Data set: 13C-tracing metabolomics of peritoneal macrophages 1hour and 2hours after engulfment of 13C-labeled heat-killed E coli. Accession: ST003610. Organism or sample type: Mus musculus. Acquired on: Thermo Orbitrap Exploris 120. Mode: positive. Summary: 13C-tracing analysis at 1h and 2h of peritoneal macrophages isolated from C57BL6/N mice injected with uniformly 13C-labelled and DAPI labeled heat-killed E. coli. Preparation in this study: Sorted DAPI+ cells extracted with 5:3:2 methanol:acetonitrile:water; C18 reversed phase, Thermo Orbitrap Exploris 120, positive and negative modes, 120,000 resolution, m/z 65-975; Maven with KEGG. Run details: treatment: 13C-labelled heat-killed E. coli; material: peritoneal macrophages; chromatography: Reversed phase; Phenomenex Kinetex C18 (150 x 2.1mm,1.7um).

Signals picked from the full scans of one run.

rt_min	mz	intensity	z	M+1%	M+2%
0.65	247.042	5.8e5	-	-	-
0.65	293.089	2.6e5	-	-	-
0.65	324.059	2.1e5	-	-	-
0.65	144.102	1.2e5	-	-	-
0.65	346.041	1.2e5	-	-	-
0.65	726.028	9.9e4	-	-	-
0.65	101.096	9.2e4	-	-	-
0.65	771.094	8.3e4	-	-	-
0.65	175.512	4.6e4	-	-	-
0.66	629.153	2.9e5	1	28	-
0.66	288.203	2.6e5	-	-	-
0.66	682.064	2.0e5	-	-	-
0.66	364.065	1.8e5	-	-	-
0.66	274.187	1.5e5	-	-	-
0.66	257.074	7.9e4	-	-	-
0.66	386.047	7.7e4	-	-	-
0.66	333.052	5.0e4	-	-	-
0.66	182.081	1.1e6	-	-	-
0.66	102.128	1.0e6	-	-	-
0.66	330.073	9.5e5	1	16	-
0.66	248.149	7.5e5	-	-	-
0.66	194.118	6.7e5	-	-	-
0.66	709.935	5.7e5	-	-	-
0.66	123.055	4.6e5	-	-	-
0.66	139.050	4.3e5	-	-	-
0.66	710.078	4.0e5	-	-	-
0.66	307.585	3.6e5	-	-	-
0.66	352.055	3.3e5	-	-	-
0.66	246.181	3.1e5	-	-	-
0.66	621.319	2.9e5	-	-	-
0.66	210.112	2.5e5	-	-	-
0.66	613.159	2.2e5	-	-	-
0.66	710.222	2.1e5	-	-	-
0.66	165.055	2.0e5	-	-	-
0.66	241.155	1.8e5	-	-	-
0.66	291.070	1.8e5	-	-	-
0.66	621.569	1.7e5	-	-	-
0.66	159.028	1.7e5	-	-	-
0.66	268.104	1.6e5	-	-	-
0.66	219.134	1.3e5	-	-	-
0.66	137.046	1.3e5	-	-	-
0.66	710.507	1.2e5	-	-	-
0.66	260.197	1.2e5	-	-	-
0.66	374.037	1.2e5	-	-	-
0.66	233.150	1.2e5	-	-	-
0.66	246.145	1.2e5	-	-	-
0.66	72.081	1.0e5	-	-	-
0.66	88.112	1.0e5	-	-	-
0.66	215.016	9.9e4	-	-	-
0.66	229.155	9.9e4	-	-	-
0.66	621.695	9.7e4	-	-	-
0.66	661.086	9.2e4	-	-	-
0.66	268.090	7.1e4	-	-	-
0.66	122.097	6.4e4	-	-	-
0.66	218.139	6.2e5	1	11	-
0.66	827.922	3.8e5	3	111	-
0.66	828.089	3.7e5	3	78	-
0.66	709.792	3.5e5	-	-	-
0.66	150.058	2.6e5	-	-	-
0.66	261.058	2.5e5	-	-	-
0.66	621.444	2.3e5	-	-	-
0.66	189.123	1.5e5	-	-	-
0.66	710.364	1.5e5	-	-	-
0.66	116.144	9.6e4	-	-	-
0.66	709.648	9.4e4	-	-	-
0.66	802.023	7.7e4	-	-	-
0.67	158.964	4.8e4	-	-	-
0.67	387.978	1.4e5	-	-	-
0.67	457.961	1.0e5	-	-	-
0.67	130.050	8.1e4	-	-	-
0.67	173.078	6.5e4	-	-	-
0.67	525.906	5.3e4	-	-	-
0.68	324.002	2.6e5	-	-	-
0.68	240.925	2.0e5	-	-	-
0.68	383.965	1.4e5	-	-	-
0.68	405.947	1.4e5	-	-	-
0.68	150.128	1.1e5	-	-	-
0.68	448.935	8.2e4	-	-	-
0.68	503.925	4.4e4	-	-	-
0.68	487.950	7.1e5	1	11	-
0.68	509.932	4.7e5	1	13	-
0.68	365.996	2.3e5	-	-	-
0.68	392.982	6.5e4	-	-	-
0.68	360.884	5.9e4	-	-	-
0.68	372.995	5.6e4	-	-	-
0.68	156.077	4.5e4	-	-	-
0.69	132.102	6.4e5	-	-	-
0.69	371.000	1.5e5	-	-	-
0.69	607.909	1.5e5	-	-	-
0.69	277.062	5.8e4	-	-	-
0.69	480.843	5.2e4	-	-	-
0.69	171.138	5.0e4	-	-	-
0.69	485.955	4.5e4	-	-	-
0.69	258.110	5.2e5	1	8	-
0.69	184.073	3.8e5	-	-	-
0.69	585.927	2.5e5	-	-	-
0.69	230.096	2.0e5	-	-	-
0.69	727.868	5.8e4	-	-	-
0.69	468.976	5.3e4	-	-	-
0.69	734.976	4.6e4	-	-	-
0.69	705.887	4.5e4	-	-	-
0.70	465.968	1.3e6	1	10	2
0.70	331.054	5.4e5	1	13	-
0.70	403.968	3.6e5	1	12	40
0.70	780.041	1.3e5	1	22	-
0.70	187.071	8.5e4	-	-	-
0.70	463.973	7.5e4	-	-	-
0.70	878.019	6.7e4	-	-	-
0.70	533.016	6.4e4	-	-	-
0.70	493.006	6.1e4	-	-	-
0.70	660.083	3.6e5	-	-	-
0.70	316.078	3.1e5	-	-	-
0.70	153.139	1.7e5	-	-	-
0.70	81.521	1.4e5	-	-	-
0.70	249.108	1.4e5	-	-	-
0.70	379.991	1.3e5	-	-	-
0.70	78.770	1.3e5	-	-	-
0.70	563.945	1.3e5	-	-	-
0.70	355.011	7.5e4	-	-	-
0.70	100.989	5.8e4	-	-	-
0.71	171.149	2.0e5	-	-	-
0.71	74.096	1.8e5	-	-	-
0.71	758.060	1.7e5	1	35	-
0.71	140.011	1.3e5	-	-	-
0.71	255.232	1.1e5	-	-	-
0.71	810.971	9.5e4	-	-	-
0.71	471.024	8.9e4	-	-	-
0.71	116.995	7.5e4	-	-	-
0.71	102.092	6.2e4	-	-	-
0.71	72.081	4.7e4	-	-	-
0.71	227.201	4.7e4	-	-	-
0.71	302.019	6.0e5	-	-	-
0.71	541.963	2.6e5	-	-	-
0.71	218.984	1.5e5	-	-	-
0.71	350.015	1.3e5	-	-	-
0.71	446.995	1.2e5	-	-	-
0.71	174.957	1.1e5	-	-	-
0.71	275.935	7.8e4	-	-	-
0.71	143.997	6.7e4	-	-	-
0.71	91.027	6.3e4	-	-	-
0.71	102.054	5.7e4	-	-	-
0.71	294.096	7.6e5	-	-	-
0.71	160.060	7.1e5	-	-	-
0.71	99.512	5.1e5	-	-	-
0.71	98.512	4.4e5	-	-	-
0.71	73.275	3.0e5	-	-	-
0.71	177.958	1.3e5	-	-	-
0.71	76.039	1.0e5	-	-	-
0.71	560.079	7.3e4	-	-	-
0.71	203.103	6.2e4	-	-	-
0.71	448.291	5.3e4	-	-	-
0.71	83.086	4.6e4	-	-	-
0.72	90.526	9.2e5	-	-	-
0.72	189.087	5.6e5	-	-	-
0.72	175.012	2.6e5	-	-	-
0.72	736.078	2.5e5	1	27	-
0.72	317.056	2.4e5	-	-	-
0.72	441.991	1.7e5	1	16	-
0.72	429.022	1.1e5	-	-	-
0.72	399.996	1.0e5	-	-	-
0.72	353.011	7.1e4	-	-	-
0.72	791.997	6.6e4	-	-	-
0.72	930.191	6.6e4	-	-	-
0.72	213.941	6.4e4	-	-	-
0.72	119.001	6.0e4	-	-	-
0.72	639.940	5.6e4	-	-	-
0.72	275.960	5.3e4	-	-	-
0.72	349.018	1.1e6	1	10	32
0.72	111.020	7.8e5	-	-	-
0.72	247.093	4.3e5	1	10	-
0.72	674.077	1.5e5	1	29	24
0.72	195.968	1.4e5	-	-	-
0.72	345.017	1.0e5	-	-	-
0.72	331.045	9.9e4	-	-	-
0.72	342.015	9.7e4	-	-	-
0.72	229.907	6.3e4	-	-	-
0.72	73.274	6.3e4	-	-	-
0.72	786.993	5.7e4	-	-	-
0.72	101.060	5.3e4	-	-	-
0.72	300.025	4.7e4	-	-	-
0.72	86.503	4.6e4	-	-	-
0.73	252.944	1.2e5	-	-	-
0.73	238.952	8.3e4	-	-	-
0.73	303.023	8.0e4	-	-	-
0.73	307.113	8.0e4	-	-	-
0.73	88.076	7.3e4	-	-	-
0.73	158.037	6.3e4	-	-	-
0.73	315.097	6.2e4	-	-	-
0.73	175.533	5.5e4	-	-	-
0.73	199.169	5.3e4	-	-	-
0.73	213.185	5.1e4	-	-	-
0.73	214.988	5.0e4	-	-	-
0.73	141.091	4.7e4	-	-	-
0.73	199.180	4.6e4	-	-	-
0.73	132.102	1.0e6	-	-	-
0.73	308.091	9.3e5	1	13	5
0.73	788.989	4.3e5	1	28	-
0.73	348.014	2.8e5	-	-	-
0.73	296.105	1.7e5	-	-	-
0.73	176.010	1.2e5	-	-	-
